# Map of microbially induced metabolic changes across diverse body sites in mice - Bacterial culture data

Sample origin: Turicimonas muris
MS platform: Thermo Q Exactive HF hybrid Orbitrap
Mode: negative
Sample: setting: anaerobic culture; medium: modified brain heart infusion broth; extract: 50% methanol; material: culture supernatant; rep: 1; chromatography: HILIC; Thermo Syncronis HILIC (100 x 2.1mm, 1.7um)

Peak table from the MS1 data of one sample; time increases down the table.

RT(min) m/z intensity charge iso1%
6.75 217.864 2.2e4 - -
6.75 498.636 2.0e4 - -
6.75 302.149 1.9e4 - -
6.75 439.985 1.8e4 - -
6.75 147.044 1.7e4 - -
6.75 148.952 1.4e4 - -
6.75 94.919 1.3e4 - -
6.75 408.722 1.3e4 - -
6.75 620.544 1.2e4 - -
6.75 450.707 1.2e4 - -
6.76 322.072 1.0e5 - -
6.76 92.944 7.7e4 - -
6.76 183.847 5.2e4 - -
6.76 160.879 5.1e4 - -
6.76 162.877 4.8e4 - -
6.76 300.045 3.8e4 - -
6.76 215.867 3.0e4 - -
6.76 350.764 2.8e4 - -
6.76 506.624 2.6e4 - -
6.76 290.016 2.5e4 - -
6.76 324.912 2.3e4 - -
6.76 564.583 2.1e4 - -
6.76 326.909 2.0e4 - -
6.76 286.139 1.9e4 - -
6.76 117.019 1.8e4 - -
6.76 398.739 1.4e4 - -
6.76 257.149 1.3e4 - -
6.76 310.001 1.3e4 - -
6.76 92.920 1.2e4 - -
6.76 582.554 1.2e4 - -
6.76 165.018 1.1e4 - -
6.77 279.108 8.9e4 1 16
6.77 137.035 6.5e4 - -
6.77 94.908 5.9e4 - -
6.77 289.943 5.6e4 - -
6.77 236.844 4.8e4 - -
6.77 185.844 3.3e4 - -
6.77 204.042 2.6e4 - -
6.77 321.074 2.3e4 - -
6.77 493.950 2.2e4 - -
6.77 633.323 2.0e4 - -
6.77 470.674 2.0e4 - -
6.77 340.781 1.9e4 - -
6.77 341.145 1.9e4 - -
6.77 92.935 1.4e4 - -
6.77 308.779 1.3e4 - -
6.77 135.970 1.3e4 - -
6.77 358.003 1.1e4 - -
6.78 336.787 7.9e4 - -
6.78 300.119 5.8e4 - -
6.78 338.784 5.0e4 - -
6.78 412.716 2.0e4 - -
6.78 336.095 1.9e4 - -
6.78 317.040 1.5e4 - -
6.78 377.121 1.3e4 - -
6.78 525.246 1.3e4 - -
6.79 292.805 5.7e4 - -
6.79 237.100 4.2e4 - -
6.79 489.270 3.4e4 1 26
6.79 452.704 2.7e4 - -
6.79 102.976 2.2e4 - -
6.79 174.864 1.9e4 - -
6.79 392.748 1.7e4 - -
6.79 239.097 1.5e4 - -
6.79 422.745 1.3e4 - -
6.81 280.825 1.1e5 - -
6.81 294.802 7.9e4 - -
6.81 330.202 7.8e4 1 16
6.81 222.867 6.6e4 - -
6.81 352.761 3.9e4 - -
6.81 394.745 3.5e4 - -
6.81 454.701 2.7e4 - -
6.81 396.742 2.6e4 - -
6.81 388.160 1.5e4 - -
6.81 418.751 1.5e4 - -
6.81 488.735 1.3e4 - -
6.81 261.079 1.2e4 - -
6.82 315.035 9.2e4 1 11
6.82 235.108 8.4e4 1 13
6.82 346.815 6.1e4 - -
6.82 366.178 3.7e4 - -
6.82 404.774 2.6e4 - -
6.82 282.822 2.4e4 - -
6.82 292.924 2.1e4 - -
6.82 360.792 2.0e4 - -
6.82 290.927 1.9e4 - -
6.82 394.975 1.8e4 - -
6.82 372.993 1.2e4 - -
6.83 162.912 1.1e5 - -
6.83 290.854 5.8e4 - -
6.83 453.192 4.7e4 1 22
6.83 344.818 4.5e4 - -
6.83 337.017 3.6e4 - -
6.83 368.175 2.0e4 - -
6.83 402.777 1.8e4 - -
6.83 164.909 1.6e4 - -
6.83 168.875 1.5e4 - -
6.83 339.014 1.5e4 - -
6.83 364.786 1.4e4 - -
6.83 320.805 1.2e4 - -
